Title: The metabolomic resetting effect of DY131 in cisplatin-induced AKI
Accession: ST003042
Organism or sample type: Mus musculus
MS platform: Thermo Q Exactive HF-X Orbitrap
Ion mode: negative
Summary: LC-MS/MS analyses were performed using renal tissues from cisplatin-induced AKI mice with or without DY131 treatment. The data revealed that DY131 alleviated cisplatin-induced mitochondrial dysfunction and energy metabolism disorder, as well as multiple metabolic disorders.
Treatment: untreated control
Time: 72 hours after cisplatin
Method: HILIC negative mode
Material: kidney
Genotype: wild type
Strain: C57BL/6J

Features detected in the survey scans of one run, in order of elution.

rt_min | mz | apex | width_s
5.13 | 169.086 | 2.1e4 | 7
5.13 | 216.062 | 2.0e4 | 9
5.14 | 127.896 | 3.9e4 | 20
5.16 | 102.018 | 1.6e5 | 8
5.16 | 306.033 | 9.5e4 | 6
5.16 | 230.046 | 3.9e4 | 5
5.16 | 343.099 | 2.3e4 | 10
5.17 | 100.003 | 3.8e4 | 38
5.17 | 258.145 | 2.6e4 | 4
5.19 | 147.065 | 1.1e5 | 6
5.19 | 203.022 | 8.4e4 | 19
5.19 | 369.121 | 5.4e4 | 5
5.21 | 328.106 | 1.2e5 | 4
5.21 | 197.092 | 9.8e4 | 6
5.21 | 129.055 | 8.3e4 | 27
5.21 | 315.080 | 2.9e4 | 6
5.22 | 88.003 | 2.1e5 | 17
5.22 | 144.029 | 2.0e5 | 9
5.22 | 158.045 | 1.9e5 | 27
5.22 | 152.995 | 1.8e5 | 5
5.22 | 122.975 | 1.7e5 | 31
5.22 | 366.108 | 1.5e5 | 4
5.22 | 240.080 | 9.3e4 | 4
5.22 | 311.077 | 8.8e4 | 22
5.22 | 191.019 | 6.1e4 | 3
5.22 | 245.992 | 5.4e4 | 6
5.22 | 178.050 | 5.4e4 | 37
5.22 | 82.953 | 5.2e4 | 4
5.22 | 173.081 | 3.5e4 | 24
5.22 | 118.040 | 3.4e4 | 18
5.24 | 359.051 | 1.2e5 | 12
5.25 | 120.037 | 1.3e5 | 36
5.27 | 281.996 | 2.3e5 | 6
5.28 | 111.946 | 1.9e5 | 4
5.28 | 346.989 | 1.4e5 | 4
5.30 | 310.036 | 2.1e5 | 4
5.30 | 181.028 | 1.6e5 | 4
5.30 | 94.979 | 8.9e4 | 12
5.31 | 187.025 | 1.8e5 | 7
5.31 | 110.024 | 9.0e4 | 66
5.33 | 279.232 | 1.6e5 | 168
5.34 | 271.003 | 2.3e5 | 9
5.34 | 411.983 | 2.0e5 | 8
5.34 | 171.102 | 1.1e5 | 119
5.34 | 125.899 | 8.9e4 | 13
5.34 | 158.909 | 4.5e4 | 10
5.36 | 364.091 | 4.7e4 | 6
5.37 | 275.032 | 1.3e5 | 4
5.37 | 127.636 | 1.0e5 | 4
5.37 | 82.953 | 5.4e4 | 9
5.37 | 377.100 | 4.6e4 | 8
5.37 | 163.024 | 3.9e4 | 6
5.39 | 71.013 | 1.7e5 | 7
5.39 | 131.034 | 1.6e5 | 16
5.39 | 286.024 | 1.2e5 | 4
5.39 | 99.007 | 9.0e4 | 15
5.40 | 105.018 | 2.3e5 | 7
5.40 | 366.108 | 1.9e5 | 7
5.40 | 149.044 | 1.6e5 | 6
5.40 | 75.007 | 1.1e5 | 136
5.40 | 218.006 | 9.0e4 | 15
5.40 | 182.031 | 8.4e4 | 8
5.40 | 274.060 | 7.1e4 | 5
5.40 | 192.033 | 6.9e4 | 10
5.40 | 197.092 | 6.6e4 | 12
5.40 | 202.025 | 5.8e4 | 8
5.40 | 191.019 | 5.8e4 | 9
5.40 | 400.077 | 5.0e4 | 7
5.40 | 187.096 | 5.0e4 | 10
5.42 | 360.130 | 1.9e5 | 4
5.42 | 196.001 | 1.6e5 | 10
5.42 | 138.018 | 1.0e5 | 15
5.42 | 152.034 | 6.3e4 | 15
5.42 | 96.008 | 4.7e4 | 11
5.43 | 208.984 | 5.3e4 | 6
5.43 | 338.055 | 5.0e4 | 4
5.43 | 167.012 | 4.4e4 | 7
5.43 | 262.069 | 4.4e4 | 4
5.45 | 123.901 | 1.9e5 | 7
5.45 | 159.029 | 4.6e4 | 6
5.45 | 302.072 | 4.3e4 | 6
5.45 | 207.063 | 4.0e4 | 7
5.45 | 297.243 | 3.5e4 | 7
5.45 | 293.175 | 1.8e4 | 6
5.46 | 150.041 | 1.9e5 | 11
5.46 | 152.985 | 2.1e4 | 5
5.48 | 85.003 | 8.8e4 | 80
5.48 | 94.029 | 8.5e4 | 76
5.48 | 96.968 | 6.2e4 | 11
5.48 | 132.029 | 5.7e4 | 5
5.48 | 166.050 | 4.0e4 | 14
5.48 | 254.015 | 3.1e4 | 5
5.48 | 290.058 | 2.2e4 | 6
5.48 | 223.995 | 2.0e4 | 6
5.48 | 226.996 | 8.8e3 | 4
5.49 | 315.081 | 1.1e5 | 7
5.49 | 199.968 | 1.0e5 | 5
5.49 | 174.991 | 7.8e4 | 13
5.49 | 288.061 | 5.9e4 | 7
5.49 | 237.091 | 5.0e4 | 9
